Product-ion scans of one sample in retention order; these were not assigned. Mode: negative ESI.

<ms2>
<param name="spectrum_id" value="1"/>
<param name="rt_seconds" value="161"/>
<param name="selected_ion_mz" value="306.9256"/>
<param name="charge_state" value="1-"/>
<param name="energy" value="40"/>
<moz>90.9711 144.9456 216.9306</moz>
<h>288 999 132</h>
</ms2>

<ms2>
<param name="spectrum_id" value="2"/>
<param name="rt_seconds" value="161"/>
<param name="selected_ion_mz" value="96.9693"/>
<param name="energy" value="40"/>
<moz>78.9585 79.9571 96.9689</moz>
<h>999 42 151</h>
</ms2>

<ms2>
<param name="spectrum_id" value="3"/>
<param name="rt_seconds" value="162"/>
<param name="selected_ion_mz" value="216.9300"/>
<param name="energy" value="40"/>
<moz>88.9880 90.9711 141.1529 144.9455</moz>
<h>121 809 59 999</h>
</ms2>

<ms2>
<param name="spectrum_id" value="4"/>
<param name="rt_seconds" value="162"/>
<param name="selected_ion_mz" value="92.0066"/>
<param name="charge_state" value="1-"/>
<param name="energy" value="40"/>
<moz>60.9925 62.9968 65.0138 69.9165 72.9926</moz>
<h>312 850 999 62 300</h>
</ms2>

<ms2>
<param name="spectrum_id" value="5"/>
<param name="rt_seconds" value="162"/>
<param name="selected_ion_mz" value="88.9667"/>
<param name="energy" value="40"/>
<moz>60.9924</moz>
<h>999</h>
</ms2>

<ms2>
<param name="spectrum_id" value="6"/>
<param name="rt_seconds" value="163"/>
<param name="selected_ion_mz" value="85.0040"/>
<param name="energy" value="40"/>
<moz>57.9927 77.0494 85.0039</moz>
<h>51 8 999</h>
</ms2>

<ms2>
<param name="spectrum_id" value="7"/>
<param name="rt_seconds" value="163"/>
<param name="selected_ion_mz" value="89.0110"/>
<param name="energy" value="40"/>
<moz>60.9925</moz>
<h>999</h>
</ms2>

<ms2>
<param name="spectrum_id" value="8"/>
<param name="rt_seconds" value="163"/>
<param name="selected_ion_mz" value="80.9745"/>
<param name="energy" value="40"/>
<moz>64.8138</moz>
<h>999</h>
</ms2>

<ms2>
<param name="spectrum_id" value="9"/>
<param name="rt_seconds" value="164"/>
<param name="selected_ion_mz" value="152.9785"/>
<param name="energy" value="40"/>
<moz>64.9984 92.0874 96.9885 98.9842 108.9889 124.1552 152.9794</moz>
<h>556 73 124 283 999 64 88</h>
</ms2>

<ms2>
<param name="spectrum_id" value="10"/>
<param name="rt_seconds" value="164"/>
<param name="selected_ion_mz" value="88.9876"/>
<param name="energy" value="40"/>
<moz>60.9925 88.9876</moz>
<h>999 622</h>
</ms2>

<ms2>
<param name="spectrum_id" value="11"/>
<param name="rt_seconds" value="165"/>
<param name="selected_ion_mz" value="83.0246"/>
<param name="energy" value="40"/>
<moz>58.0882 63.0069 66.9590 83.0246</moz>
<h>21 22 29 999</h>
</ms2>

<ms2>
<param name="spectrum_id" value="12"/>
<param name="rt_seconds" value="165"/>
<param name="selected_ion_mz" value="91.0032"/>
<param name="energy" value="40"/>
<moz>52.9650 60.9924 61.9959 62.9968 89.0667</moz>
<h>155 999 633 907 160</h>
</ms2>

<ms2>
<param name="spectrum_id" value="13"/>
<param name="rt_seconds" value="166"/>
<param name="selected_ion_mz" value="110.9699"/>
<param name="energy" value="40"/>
<moz>52.3643 59.5607 71.2636 88.9327 110.9701</moz>
<h>255 291 261 300 999</h>
</ms2>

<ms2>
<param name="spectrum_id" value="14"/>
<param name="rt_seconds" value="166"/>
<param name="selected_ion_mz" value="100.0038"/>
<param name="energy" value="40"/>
<moz>72.9926 100.0037</moz>
<h>999 132</h>
</ms2>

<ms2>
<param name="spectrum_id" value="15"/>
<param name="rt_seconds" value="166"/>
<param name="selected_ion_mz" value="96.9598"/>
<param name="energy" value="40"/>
<moz>78.9585 79.9568 96.9599</moz>
<h>968 41 999</h>
</ms2>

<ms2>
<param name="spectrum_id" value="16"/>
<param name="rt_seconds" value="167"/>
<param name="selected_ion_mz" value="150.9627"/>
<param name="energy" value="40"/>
<moz>52.9866 78.8713 83.0243 96.9886 106.9730 106.9929 150.9626</moz>
<h>53 53 55 999 508 102 574</h>
</ms2>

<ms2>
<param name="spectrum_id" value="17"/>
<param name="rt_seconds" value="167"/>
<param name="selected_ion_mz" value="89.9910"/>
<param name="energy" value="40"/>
<moz>60.9924 61.9959 89.9912</moz>
<h>999 44 51</h>
</ms2>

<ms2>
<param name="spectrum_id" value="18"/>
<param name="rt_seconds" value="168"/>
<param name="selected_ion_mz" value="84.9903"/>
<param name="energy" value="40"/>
<moz>55.9619 56.0059 57.9928 72.0492</moz>
<h>109 105 999 103</h>
</ms2>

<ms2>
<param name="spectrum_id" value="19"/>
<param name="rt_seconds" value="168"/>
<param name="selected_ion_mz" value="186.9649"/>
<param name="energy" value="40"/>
<moz>60.8919 60.9924 88.9878 96.9600 132.9181 183.9886</moz>
<h>35 177 999 57 51 39</h>
</ms2>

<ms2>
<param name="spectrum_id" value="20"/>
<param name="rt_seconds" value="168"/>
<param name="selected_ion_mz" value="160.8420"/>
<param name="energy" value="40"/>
<moz>54.9479 59.0134 71.0135 73.0290 83.0132 91.8640 103.9200 106.9439 145.9947 160.8422</moz>
<h>53 218 58 278 82 51 100 184 45 999</h>
</ms2>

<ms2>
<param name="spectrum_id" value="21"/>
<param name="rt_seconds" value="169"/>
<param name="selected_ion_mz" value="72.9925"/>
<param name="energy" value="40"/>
<moz>64.9277 72.9927</moz>
<h>19 999</h>
</ms2>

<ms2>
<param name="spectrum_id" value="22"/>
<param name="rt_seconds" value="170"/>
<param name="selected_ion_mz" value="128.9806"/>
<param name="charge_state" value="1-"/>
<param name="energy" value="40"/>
<moz>60.9924 64.0427 84.9425 88.9877 92.9203 110.9700</moz>
<h>243 102 91 999 99 579</h>
</ms2>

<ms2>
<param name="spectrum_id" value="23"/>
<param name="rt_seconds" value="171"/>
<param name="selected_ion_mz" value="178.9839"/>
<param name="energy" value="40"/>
<moz>60.9924 88.9876 90.9978 96.9885 134.9679 134.9883</moz>
<h>274 999 112 66 139 88</h>
</ms2>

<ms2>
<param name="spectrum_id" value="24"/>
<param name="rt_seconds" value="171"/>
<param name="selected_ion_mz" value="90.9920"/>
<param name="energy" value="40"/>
<moz>52.9697 60.9926 61.9958 62.9968 63.9238 72.9926 90.9922</moz>
<h>111 963 518 999 125 248 656</h>
</ms2>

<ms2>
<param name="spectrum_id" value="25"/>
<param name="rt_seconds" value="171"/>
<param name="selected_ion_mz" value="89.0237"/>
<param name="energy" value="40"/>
<moz>60.9924</moz>
<h>999</h>
</ms2>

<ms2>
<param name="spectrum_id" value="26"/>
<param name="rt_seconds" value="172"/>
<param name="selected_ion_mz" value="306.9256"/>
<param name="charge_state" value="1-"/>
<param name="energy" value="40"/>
<moz>90.9711 144.9456 216.9305</moz>
<h>295 999 136</h>
</ms2>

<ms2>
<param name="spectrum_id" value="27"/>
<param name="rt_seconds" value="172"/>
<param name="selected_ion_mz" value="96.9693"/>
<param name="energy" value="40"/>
<moz>78.9585 79.9569 96.9690</moz>
<h>999 34 154</h>
</ms2>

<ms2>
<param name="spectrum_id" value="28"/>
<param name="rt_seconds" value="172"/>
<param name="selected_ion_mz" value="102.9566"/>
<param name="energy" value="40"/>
<moz>57.0339 59.0132 74.9615</moz>
<h>94 999 57</h>
</ms2>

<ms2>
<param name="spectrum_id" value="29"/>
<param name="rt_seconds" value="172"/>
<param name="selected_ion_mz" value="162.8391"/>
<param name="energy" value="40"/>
<moz>59.0133 60.8923 72.9928 100.9879 118.9929 142.8768 162.8390</moz>
<h>68 52 235 60 248 42 999</h>
</ms2>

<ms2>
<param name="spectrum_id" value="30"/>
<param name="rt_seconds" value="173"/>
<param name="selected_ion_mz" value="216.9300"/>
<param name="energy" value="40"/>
<moz>88.9879 90.9712 144.9458 155.1699 174.0969</moz>
<h>164 690 999 71 67</h>
</ms2>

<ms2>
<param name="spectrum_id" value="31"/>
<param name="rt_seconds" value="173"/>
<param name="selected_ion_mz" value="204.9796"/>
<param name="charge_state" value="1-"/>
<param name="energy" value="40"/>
<moz>60.9926 61.0096 70.0836 88.9876 92.0813 116.9777 125.8728 132.9951 160.9681 161.2085</moz>
<h>122 260 49 999 70 61 78 113 48 47</h>
</ms2>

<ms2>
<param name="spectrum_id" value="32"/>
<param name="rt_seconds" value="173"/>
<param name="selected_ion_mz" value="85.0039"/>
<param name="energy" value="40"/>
<moz>57.9927 60.0665 85.0039</moz>
<h>73 8 999</h>
</ms2>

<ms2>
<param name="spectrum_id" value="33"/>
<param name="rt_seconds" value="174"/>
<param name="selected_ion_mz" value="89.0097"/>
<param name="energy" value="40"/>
<moz>60.9924</moz>
<h>999</h>
</ms2>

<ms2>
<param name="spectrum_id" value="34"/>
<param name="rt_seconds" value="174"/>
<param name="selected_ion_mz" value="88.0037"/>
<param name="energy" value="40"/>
<moz>60.9924 61.3087</moz>
<h>999 41</h>
</ms2>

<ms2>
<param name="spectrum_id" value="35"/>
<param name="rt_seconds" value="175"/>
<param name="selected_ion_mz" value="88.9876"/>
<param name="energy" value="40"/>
<moz>60.9924 88.9876</moz>
<h>999 628</h>
</ms2>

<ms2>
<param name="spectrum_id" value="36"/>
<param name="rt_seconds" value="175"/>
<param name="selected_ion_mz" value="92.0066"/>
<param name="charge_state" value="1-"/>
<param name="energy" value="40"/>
<moz>60.9924 62.9968 64.0004 65.0139 72.9928</moz>
<h>303 830 84 999 342</h>
</ms2>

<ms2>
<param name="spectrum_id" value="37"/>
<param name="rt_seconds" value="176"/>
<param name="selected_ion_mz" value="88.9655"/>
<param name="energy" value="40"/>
<moz>60.9924</moz>
<h>999</h>
</ms2>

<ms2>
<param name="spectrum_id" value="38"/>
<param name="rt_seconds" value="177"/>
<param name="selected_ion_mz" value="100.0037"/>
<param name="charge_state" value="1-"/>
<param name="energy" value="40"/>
<moz>72.9926 100.0037</moz>
<h>999 123</h>
</ms2>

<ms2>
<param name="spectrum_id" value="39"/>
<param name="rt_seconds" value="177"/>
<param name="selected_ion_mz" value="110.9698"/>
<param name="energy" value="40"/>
<moz>58.5523 65.7103 74.7738 81.8943 110.9704</moz>
<h>468 424 465 464 999</h>
</ms2>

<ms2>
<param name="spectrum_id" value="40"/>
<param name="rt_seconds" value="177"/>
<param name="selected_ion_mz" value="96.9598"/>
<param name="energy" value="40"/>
<moz>78.9585 79.9568 96.9599</moz>
<h>999 39 874</h>
</ms2>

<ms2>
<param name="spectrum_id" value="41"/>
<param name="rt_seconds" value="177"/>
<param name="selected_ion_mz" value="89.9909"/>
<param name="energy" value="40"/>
<moz>60.9924 61.9959 89.9911</moz>
<h>999 40 50</h>
</ms2>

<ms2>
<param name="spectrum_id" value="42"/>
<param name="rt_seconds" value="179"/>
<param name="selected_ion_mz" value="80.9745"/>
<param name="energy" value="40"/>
<moz>58.5972 70.9792</moz>
<h>999 878</h>
</ms2>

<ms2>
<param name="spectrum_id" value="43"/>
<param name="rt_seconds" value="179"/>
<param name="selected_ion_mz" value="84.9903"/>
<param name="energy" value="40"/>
<moz>57.9927</moz>
<h>999</h>
</ms2>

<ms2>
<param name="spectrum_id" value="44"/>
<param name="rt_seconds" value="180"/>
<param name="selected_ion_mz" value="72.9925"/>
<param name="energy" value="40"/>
<moz>53.4057 57.8145 66.8760 72.9926</moz>
<h>21 20 21 999</h>
</ms2>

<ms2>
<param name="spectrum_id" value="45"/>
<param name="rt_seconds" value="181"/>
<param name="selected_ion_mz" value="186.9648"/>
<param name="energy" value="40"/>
<moz>58.9917 60.9924 63.0744 88.9877 96.9600</moz>
<h>33 208 32 999 38</h>
</ms2>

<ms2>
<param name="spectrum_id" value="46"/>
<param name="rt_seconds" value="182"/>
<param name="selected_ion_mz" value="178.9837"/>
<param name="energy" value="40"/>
<moz>59.0133 60.9925 88.9877 90.9976 96.9889 134.9682 134.9882</moz>
<h>46 228 999 76 48 107 76</h>
</ms2>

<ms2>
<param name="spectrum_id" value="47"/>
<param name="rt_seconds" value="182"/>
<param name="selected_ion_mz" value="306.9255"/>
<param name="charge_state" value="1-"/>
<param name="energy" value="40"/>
<moz>90.9711 144.9456 216.9304</moz>
<h>324 999 145</h>
</ms2>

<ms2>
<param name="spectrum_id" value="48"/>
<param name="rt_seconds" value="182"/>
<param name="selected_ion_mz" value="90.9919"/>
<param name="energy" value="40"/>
<moz>60.9924 61.9958 62.9967 72.9926 90.9920</moz>
<h>776 342 999 166 844</h>
</ms2>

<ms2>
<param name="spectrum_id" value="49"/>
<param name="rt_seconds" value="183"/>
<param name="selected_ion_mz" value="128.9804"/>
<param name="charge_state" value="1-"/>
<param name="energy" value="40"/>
<moz>60.9924 61.9947 84.9428 88.9877 89.9787 110.9701 124.1120</moz>
<h>170 92 136 999 110 965 95</h>
</ms2>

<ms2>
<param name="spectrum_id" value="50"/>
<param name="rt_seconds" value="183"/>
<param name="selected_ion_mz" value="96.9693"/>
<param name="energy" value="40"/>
<moz>78.9585 96.9690</moz>
<h>999 160</h>
</ms2>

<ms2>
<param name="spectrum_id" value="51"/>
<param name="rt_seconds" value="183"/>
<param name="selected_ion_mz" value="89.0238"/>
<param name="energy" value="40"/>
<moz>60.9925</moz>
<h>999</h>
</ms2>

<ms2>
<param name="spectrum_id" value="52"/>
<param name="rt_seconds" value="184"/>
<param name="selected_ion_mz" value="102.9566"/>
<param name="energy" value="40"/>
<moz>50.0242 57.0340 59.0133 74.0245 74.9176</moz>
<h>44 80 999 52 45</h>
</ms2>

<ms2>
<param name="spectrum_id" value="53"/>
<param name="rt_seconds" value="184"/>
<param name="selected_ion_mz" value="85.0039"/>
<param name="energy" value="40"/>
<moz>57.9927 85.0039</moz>
<h>44 999</h>
</ms2>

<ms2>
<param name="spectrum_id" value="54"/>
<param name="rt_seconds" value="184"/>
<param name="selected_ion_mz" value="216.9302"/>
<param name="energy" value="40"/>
<moz>60.9924 62.0781 81.8799 81.9986 88.9879 90.9714 144.9453</moz>
<h>65 56 62 71 261 663 999</h>
</ms2>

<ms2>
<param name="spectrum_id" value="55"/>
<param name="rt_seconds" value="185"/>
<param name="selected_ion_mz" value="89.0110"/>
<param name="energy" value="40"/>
<moz>60.9924</moz>
<h>999</h>
</ms2>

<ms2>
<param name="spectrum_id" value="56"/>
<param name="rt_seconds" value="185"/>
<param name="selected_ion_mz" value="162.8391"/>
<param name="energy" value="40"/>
<moz>72.9925 78.9854 88.9879 100.9881 118.9929 162.8390</moz>
<h>127 76 70 141 434 999</h>
</ms2>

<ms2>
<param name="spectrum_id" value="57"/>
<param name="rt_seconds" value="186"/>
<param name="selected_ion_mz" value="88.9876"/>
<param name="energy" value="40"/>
<moz>60.9925 88.9876</moz>
<h>999 659</h>
</ms2>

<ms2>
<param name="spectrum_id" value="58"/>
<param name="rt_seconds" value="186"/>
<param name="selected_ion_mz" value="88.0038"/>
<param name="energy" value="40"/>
<moz>51.2416 59.8615 60.9924 66.5164</moz>
<h>44 46 999 51</h>
</ms2>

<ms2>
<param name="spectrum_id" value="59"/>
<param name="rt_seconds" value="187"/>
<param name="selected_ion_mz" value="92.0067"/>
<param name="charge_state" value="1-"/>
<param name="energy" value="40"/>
<moz>60.9925 62.9968 65.0139 72.9925 79.9943</moz>
<h>165 999 800 357 83</h>
</ms2>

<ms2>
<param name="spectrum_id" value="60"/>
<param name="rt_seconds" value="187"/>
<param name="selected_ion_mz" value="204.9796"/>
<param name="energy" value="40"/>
<moz>60.9924 61.0097 61.0828 88.9878 132.9957</moz>
<h>129 170 80 999 117</h>
</ms2>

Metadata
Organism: Canis lupus familiaris
MS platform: Thermo Q Exactive Orbitrap
Material: serum
Run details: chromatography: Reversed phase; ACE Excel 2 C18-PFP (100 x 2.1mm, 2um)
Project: Canine Diabetes - Preliminary Evaluation of Testing Methods
